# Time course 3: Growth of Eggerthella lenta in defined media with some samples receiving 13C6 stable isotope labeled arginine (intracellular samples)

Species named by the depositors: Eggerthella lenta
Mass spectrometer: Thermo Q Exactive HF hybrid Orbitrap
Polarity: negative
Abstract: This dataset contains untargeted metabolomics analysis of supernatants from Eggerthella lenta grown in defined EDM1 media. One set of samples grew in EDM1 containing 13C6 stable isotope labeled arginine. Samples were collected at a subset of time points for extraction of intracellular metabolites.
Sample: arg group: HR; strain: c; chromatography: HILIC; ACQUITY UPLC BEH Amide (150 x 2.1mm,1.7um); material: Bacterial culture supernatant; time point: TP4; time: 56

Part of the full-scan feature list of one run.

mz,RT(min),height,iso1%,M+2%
129.0558,9.45,1.0e5,-,-
631.3462,9.45,7.8e4,-,-
636.3624,9.45,6.1e4,-,-
456.2307,9.45,5.1e4,-,-
161.0948,9.45,3.6e4,-,-
817.4975,9.45,3.0e4,-,-
138.1036,9.45,2.6e4,-,-
102.9320,9.45,2.2e4,-,-
135.0299,9.46,1.1e5,-,-
98.0248,9.46,9.9e4,-,-
165.0404,9.46,7.7e4,-,-
735.3435,9.46,6.0e4,-,-
154.0260,9.46,4.3e4,-,-
98.9392,9.46,3.9e4,-,-
602.3850,9.46,3.3e4,-,-
125.0372,9.46,1.6e4,-,-
179.1714,9.48,1.5e5,-,-
123.0087,9.48,1.8e4,-,-
118.9268,9.49,2.9e4,-,-
217.0581,9.49,2.8e4,-,-
555.2107,9.50,1.9e5,-,-
549.1909,9.50,2.9e4,-,-
833.3199,9.50,2.0e4,-,-
554.2079,9.50,1.9e4,-,-
253.9877,9.50,1.6e4,-,-
647.1681,9.50,1.5e4,-,-
653.1883,9.51,7.8e4,-,-
252.0393,9.51,5.9e4,-,-
577.1930,9.51,3.2e4,-,-
390.8705,9.51,2.7e4,-,-
117.0421,9.51,1.9e4,-,-
114.0197,9.51,1.5e4,-,-
375.0787,9.52,2.0e5,-,-
397.0606,9.52,5.8e4,-,-
90.9886,9.52,4.6e4,-,-
194.9001,9.52,2.3e4,-,-
116.9512,9.52,2.3e4,-,-
340.0973,9.52,1.9e4,-,-
369.0585,9.52,1.5e4,-,-
472.0524,9.52,1.4e4,-,-
571.0329,9.53,7.1e4,-,-
593.0150,9.53,3.8e4,-,-
751.1658,9.53,3.2e4,-,-
210.9626,9.53,2.6e4,-,-
171.9106,9.53,2.4e4,-,-
134.8947,9.53,2.4e4,-,-
248.9220,9.53,2.4e4,-,-
675.1701,9.53,2.1e4,-,-
231.8695,9.53,2.0e4,-,-
243.0753,9.53,1.5e4,-,-
773.1468,9.53,1.4e4,-,-
467.0354,9.53,1.3e4,-,-
495.0379,9.55,5.3e4,-,-
690.9921,9.55,2.5e4,-,-
96.9659,9.56,4.9e4,-,-
96.9665,9.56,4.2e4,-,-
669.0104,9.56,1.4e4,-,-
113.0071,9.56,1.3e4,-,-
118.0510,9.57,1.8e5,-,-
299.0835,9.57,7.3e4,-,-
68.9958,9.57,5.8e4,-,-
145.0982,9.57,4.8e4,-,-
118.9327,9.57,1.6e4,-,-
158.9254,9.57,1.5e4,-,-
96.9879,9.58,1.1e5,-,-
234.0764,9.58,9.6e4,-,-
131.0826,9.58,6.5e4,-,-
132.0302,9.58,4.9e4,-,-
135.0961,9.58,4.9e4,-,-
236.0247,9.58,4.1e4,-,-
180.1086,9.58,3.3e4,-,-
385.9730,9.58,2.8e4,-,-
61.9797,9.58,2.1e4,-,-
191.0314,9.58,2.0e4,-,-
427.1027,9.58,1.9e4,-,-
293.1761,9.58,1.5e4,-,-
219.0220,9.58,1.5e4,-,-
321.0385,9.58,1.4e4,-,-
277.0275,9.58,1.4e4,-,-
282.0297,9.59,3.6e4,-,-
105.0194,9.59,2.2e4,-,-
85.0044,9.59,1.8e4,-,-
254.9135,9.59,1.4e4,-,-
343.9951,9.59,1.4e4,-,-
375.1315,9.59,1.4e4,-,-
164.9571,9.61,1.6e5,-,-
412.8828,9.61,1.6e5,-,-
96.9526,9.61,1.1e5,-,-
114.9341,9.61,7.1e4,-,-
133.0143,9.61,4.2e4,-,-
96.9663,9.61,4.0e4,-,-
132.9463,9.61,3.9e4,-,-
198.9178,9.61,3.9e4,-,-
346.8430,9.61,3.7e4,-,-
334.0013,9.61,3.5e4,-,-
510.8598,9.61,2.6e4,-,-
179.0562,9.61,2.1e4,-,-
212.0204,9.61,1.6e4,-,-
614.9972,9.61,1.4e4,-,-
134.9434,9.61,1.4e4,-,-
314.9057,9.62,2.1e5,-,-
117.9287,9.62,1.7e5,-,-
336.8877,9.62,5.9e4,-,-
118.9269,9.62,4.2e4,-,-
387.9734,9.62,4.1e4,-,-
390.9010,9.62,3.2e4,-,-
532.8421,9.62,2.8e4,-,-
96.9748,9.62,2.1e4,-,-
542.7971,9.63,1.5e4,-,-
280.0432,9.65,3.6e4,-,-
91.0063,9.65,3.0e4,-,-
485.9506,9.65,2.9e4,-,-
284.0303,9.65,1.8e4,-,-
88.9881,9.65,1.8e4,-,-
507.9322,9.65,1.7e4,-,-
212.1330,9.65,1.7e4,-,-
389.9687,9.65,1.6e4,-,-
148.9188,9.66,4.4e4,-,-
348.0014,9.66,2.8e4,-,-
231.9435,9.66,1.6e4,-,-
363.8763,9.66,1.5e4,-,-
605.9099,9.66,1.4e4,-,-
92.9290,9.67,2.7e4,-,-
192.9289,9.68,1.5e5,-,-
90.9337,9.68,5.8e4,-,-
200.8903,9.68,1.8e4,-,-
148.9390,9.68,1.8e4,-,-
336.0019,9.68,1.7e4,-,-
91.0003,9.68,1.6e4,-,-
298.8673,9.68,1.5e4,-,-
250.8665,9.68,1.4e4,-,-
146.9236,9.70,9.5e4,-,-
296.8718,9.70,3.8e4,-,-
446.8206,9.70,3.5e4,-,-
348.8434,9.70,3.2e4,-,-
154.9050,9.70,2.2e4,-,-
194.9245,9.71,6.0e4,-,-
231.9936,9.71,2.6e4,-,-
174.9470,9.71,2.2e4,-,-
231.9449,9.71,1.8e4,-,-
564.7789,9.71,1.5e4,-,-
544.7973,9.71,1.4e4,-,-
96.9526,9.73,6.8e4,-,-
357.0436,9.73,3.3e4,-,-
231.9995,9.73,2.0e4,-,-
178.8844,9.74,9.1e4,-,-
116.9055,9.74,2.2e4,-,-
370.8255,9.74,1.5e4,-,-
448.8159,9.74,1.4e4,-,-
130.0510,9.76,1.5e5,-,-
197.8951,9.76,1.2e5,-,-
237.8977,9.76,6.9e4,-,-
210.9626,9.76,5.8e4,-,-
233.9361,9.76,5.6e4,-,-
198.8944,9.76,5.2e4,-,-
231.8668,9.76,3.0e4,-,-
266.8824,9.76,1.6e4,-,-
355.0232,9.77,4.5e4,-,-
61.9973,9.77,3.4e4,-,-
257.0459,9.78,5.5e4,-,-
96.9603,9.79,2.1e5,-,-
193.9268,9.79,2.8e4,-,-
96.9664,9.79,2.8e4,-,-
153.8686,9.79,2.3e4,-,-
259.8586,9.79,2.3e4,-,-
630.8189,9.79,1.6e4,-,-
194.9005,9.81,5.8e4,-,-
96.9864,9.81,5.0e4,-,-
434.8649,9.81,4.4e4,-,-
316.8537,9.81,3.7e4,-,-
284.9161,9.81,3.5e4,-,-
132.8679,9.81,3.2e4,-,-
217.8541,9.81,2.7e4,-,-
149.9368,9.81,2.3e4,-,-
231.9211,9.81,1.7e4,-,-
199.8928,9.81,1.3e4,-,-
294.8717,9.82,5.0e4,-,-
179.8922,9.82,4.3e4,-,-
466.8022,9.82,2.0e4,-,-
318.8538,9.82,1.9e4,-,-
98.9491,9.82,1.8e4,-,-
89.0245,9.83,1.9e5,-,-
117.9287,9.83,1.3e5,-,-
91.0004,9.83,2.0e4,-,-
232.9447,9.83,2.0e4,-,-
414.8311,9.83,1.8e4,-,-
264.8822,9.83,1.8e4,-,-
146.9660,9.84,7.6e4,-,-
444.8201,9.84,3.8e4,-,-
134.8652,9.84,2.1e4,-,-
456.8471,9.84,1.9e4,-,-
468.8026,9.84,1.6e4,-,-
296.8203,9.86,4.4e4,-,-
181.9473,9.86,4.1e4,-,-
61.9792,9.86,3.6e4,-,-
115.8975,9.86,1.8e4,-,-
248.9220,9.87,9.8e4,-,-
130.0510,9.88,1.4e5,-,-
607.0785,9.88,2.9e4,-,-
606.0756,9.88,2.7e4,-,-
